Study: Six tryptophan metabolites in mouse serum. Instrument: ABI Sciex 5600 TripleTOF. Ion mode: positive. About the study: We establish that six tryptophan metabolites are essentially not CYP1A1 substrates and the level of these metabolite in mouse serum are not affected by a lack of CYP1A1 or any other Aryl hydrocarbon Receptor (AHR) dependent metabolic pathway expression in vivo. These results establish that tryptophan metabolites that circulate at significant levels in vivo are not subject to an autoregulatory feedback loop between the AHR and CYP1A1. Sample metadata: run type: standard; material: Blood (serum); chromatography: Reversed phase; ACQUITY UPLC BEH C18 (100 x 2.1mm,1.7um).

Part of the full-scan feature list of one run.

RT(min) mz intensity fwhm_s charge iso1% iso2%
7.51 303.8842 1.0e2 26 - - -
7.51 290.8587 8.1e1 21 - - -
7.51 179.1048 7.9e1 36 - - -
7.51 235.1694 6.1e1 26 - - -
7.51 269.1358 5.7e1 67 - - -
7.51 183.0728 5.6e1 34 - - -
7.51 102.0914 5.2e1 52 - - -
7.51 223.0923 4.0e1 31 - - -
7.56 204.0976 6.3e1 28 - - -
7.56 349.1804 6.1e1 23 - - -
7.56 253.9109 5.3e1 13 - - -
7.60 199.0939 3.1e2 18 - - -
7.60 305.1575 9.3e1 52 - - -
7.60 159.1139 4.7e1 36 - - -
7.64 322.1335 1.7e2 13 - - -
7.64 251.0919 4.8e1 41 - - -
7.64 356.2777 4.5e1 13 - - -
7.64 199.1700 3.9e1 16 - - -
7.64 91.0538 3.6e1 39 - - -
7.69 261.1277 1.4e2 16 - - -
7.69 141.0919 7.0e1 21 - - -
7.69 139.9871 5.9e1 13 - - -
7.69 139.9628 5.6e1 39 - - -
7.69 331.2100 5.3e1 36 - - -
7.69 56.0496 4.2e1 36 - - -
7.73 279.0929 2.9e2 16 - - -
7.73 229.1428 1.8e2 16 - - -
7.73 77.3421 1.4e2 13 - - -
7.73 169.0863 1.4e2 16 - - -
7.73 301.0736 1.3e2 16 - - -
7.73 215.0852 1.3e2 18 - - -
7.73 209.9429 9.7e1 52 - - -
7.73 370.8415 9.2e1 18 - - -
7.73 109.9434 7.6e1 39 - - -
7.73 348.8881 7.2e1 16 - - -
7.73 218.9265 7.1e1 26 - - -
7.77 182.9611 1.6e2 21 - - -
7.77 285.1302 1.5e2 23 - - -
7.77 137.9636 1.2e2 26 - - -
7.77 139.1114 9.4e1 54 - - -
7.77 239.1257 8.3e1 28 - - -
7.77 181.0837 8.2e1 44 - - -
7.77 94.9651 6.7e1 23 - - -
7.77 251.1262 6.1e1 31 - - -
7.77 79.9961 4.1e1 18 - - -
7.81 293.8558 1.8e2 36 - - -
7.81 414.2672 1.4e2 34 - - -
7.81 361.2341 1.1e2 26 - - -
7.81 262.8553 1.1e2 23 - - -
7.81 279.1186 7.4e1 28 - - -
7.81 193.0833 6.1e1 39 - - -
7.81 91.5054 4.5e1 16 - - -
7.81 67.9984 4.5e1 18 - - -
7.86 218.2108 4.7e2 8 - - -
7.86 179.1063 1.2e2 13 - - -
7.86 436.3396 8.0e1 10 - - -
7.86 197.1148 5.7e1 21 - - -
7.86 52.0058 3.3e1 28 - - -
7.94 55.0087 2.4e2 34 - - -
7.94 163.0752 1.7e2 70 - - -
7.94 309.1308 8.1e1 18 - - -
7.94 253.1399 5.3e1 23 - - -
7.99 321.1311 1.0e3 13 1 23 -
7.99 299.1477 2.1e2 8 - - -
7.99 684.9519 1.3e2 18 - - -
7.99 301.1618 7.4e1 16 - - -
7.99 256.0789 7.2e1 60 - - -
7.99 359.2051 6.5e1 26 - - -
7.99 356.2788 5.5e1 18 - - -
7.99 255.1206 4.8e1 34 - - -
7.99 249.1440 4.1e1 16 - - -
8.03 329.1584 2.1e2 34 - - -
8.03 273.1679 6.1e1 18 - - -
8.03 279.1569 6.0e1 21 - - -
8.03 195.1221 5.9e1 21 - - -
8.03 125.9628 5.4e1 26 - - -
8.03 383.2045 4.0e1 10 - - -
8.03 98.9968 3.6e1 18 - - -
8.07 186.2215 8.4e2 13 - - -
8.07 236.1677 2.7e2 31 1 20 -
8.07 161.0955 1.7e2 16 - - -
8.07 323.1425 9.9e1 13 - - -
8.07 351.0989 9.4e1 39 - - -
8.07 855.9449 7.5e1 16 - - -
8.07 279.8654 7.1e1 18 - - -
8.07 296.8617 6.6e1 18 - - -
8.07 445.1219 5.8e1 16 - - -
8.07 101.9635 5.6e1 10 - - -
8.07 184.8857 5.5e1 62 - - -
8.07 221.1163 4.6e1 26 - - -
8.07 241.2528 3.4e1 18 - - -
8.12 125.9860 6.8e1 80 - - -
8.12 371.1019 6.6e1 54 - - -
8.12 204.0974 4.6e1 23 - - -
8.12 331.8860 4.3e1 26 - - -
8.12 107.0851 3.7e1 13 - - -
8.12 69.0110 3.6e1 16 - - -
8.12 153.1269 3.0e1 26 - - -
8.12 213.1473 2.9e1 13 - - -
8.16 481.2578 1.0e2 13 - - -
